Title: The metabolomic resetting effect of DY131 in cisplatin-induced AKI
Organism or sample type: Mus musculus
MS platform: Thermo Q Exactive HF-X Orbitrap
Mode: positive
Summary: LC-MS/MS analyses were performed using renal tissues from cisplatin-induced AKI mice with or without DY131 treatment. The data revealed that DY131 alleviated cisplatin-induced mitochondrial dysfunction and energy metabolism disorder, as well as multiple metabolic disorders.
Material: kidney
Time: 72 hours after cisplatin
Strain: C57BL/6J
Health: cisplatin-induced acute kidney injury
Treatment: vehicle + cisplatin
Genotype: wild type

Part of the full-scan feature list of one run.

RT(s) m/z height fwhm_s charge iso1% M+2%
682 137.0 1.8e5 23 - - -
683 226.2 1.2e5 4 - - -
684 229.1 9.8e3 46 - - -
685 182.1 3.2e4 7 - - -
685 213.2 1.7e4 9 - - -
685 177.1 1.7e4 13 - - -
685 197.1 1.1e4 27 - - -
685 196.1 8.9e3 23 - - -
686 226.2 1.2e5 10 - - -
686 124.1 7.4e4 12 - - -
686 435.2 1.3e4 36 - - -
686 161.1 1.1e4 38 - - -
686 211.2 9.7e3 23 - - -
686 324.1 8.5e3 6 - - -
687 194.2 1.2e5 25 - - -
687 113.1 5.5e4 36 - - -
687 284.1 6.1e3 9 - - -
688 85.1 3.0e4 21 - - -
688 225.1 1.4e4 25 - - -
688 241.1 1.2e4 11 - - -
689 296.3 7.2e3 11 - - -
689 359.1 6.8e3 13 - - -
689 95.1 4.6e4 15 - - -
689 205.1 8.9e3 7 - - -
689 381.2 7.6e3 8 - - -
689 309.2 4.6e3 8 - - -
690 74.1 1.8e5 15 - - -
690 236.1 3.0e4 19 - - -
690 135.1 1.6e4 28 - - -
690 368.2 9.8e3 53 - - -
691 256.3 6.2e4 6 - - -
691 187.1 5.6e4 10 - - -
691 341.2 1.2e4 35 - - -
691 161.0 1.1e4 7 - - -
691 196.1 1.1e4 17 - - -
691 338.2 8.2e3 21 - - -
691 810.6 7.2e3 14 - - -
694 113.1 5.3e4 8 - - -
694 216.1 7.3e3 8 - - -
694 76.0 6.0e3 12 - - -
695 169.1 1.9e5 4 - - -
697 137.0 1.7e5 8 - - -
698 241.1 1.3e4 15 - - -
699 185.1 3.5e4 81 - - -
699 182.1 2.7e4 15 - - -
699 105.0 2.7e4 52 - - -
699 225.2 1.2e4 9 - - -
699 265.0 1.0e4 7 - - -
699 260.2 9.4e3 14 - - -
699 240.0 9.4e3 20 - - -
699 685.2 7.8e3 9 - - -
700 169.1 2.1e5 4 - - -
700 82.1 1.1e4 6 - - -
700 254.2 6.9e3 15 - - -
700 316.0 5.5e3 8 - - -
700 72.1 5.0e3 7 - - -
701 81.0 8.4e3 9 - - -
703 85.1 3.1e4 10 - - -
703 538.2 9.5e3 62 - - -
703 417.2 9.1e3 7 - - -
704 169.1 1.9e5 8 - - -
704 288.3 1.9e5 13 - - -
704 256.3 6.6e4 11 - - -
704 113.1 5.5e4 10 - - -
704 298.2 6.1e3 10 - - -
706 294.2 1.2e4 41 - - -
706 279.2 7.9e3 17 - - -
706 175.1 5.7e3 20 - - -
707 292.2 8.8e3 12 - - -
708 236.1 3.0e4 6 - - -
708 198.2 1.2e4 12 - - -
708 229.2 8.9e3 13 - - -
708 251.2 5.7e3 9 - - -
710 137.0 1.6e5 13 - - -
710 247.1 3.9e4 70 - - -
710 241.1 1.0e4 8 - - -
711 113.1 5.6e4 11 - - -
711 233.9 6.9e3 11 - - -
713 85.1 3.4e4 13 - - -
713 236.1 3.0e4 4 - - -
713 213.2 2.0e4 28 - - -
713 386.1 8.0e3 7 - - -
714 288.3 1.8e5 10 - - -
714 256.3 7.6e4 12 - - -
716 137.0 1.6e5 4 - - -
716 304.1 6.4e3 11 - - -
717 201.1 5.9e3 5 - - -
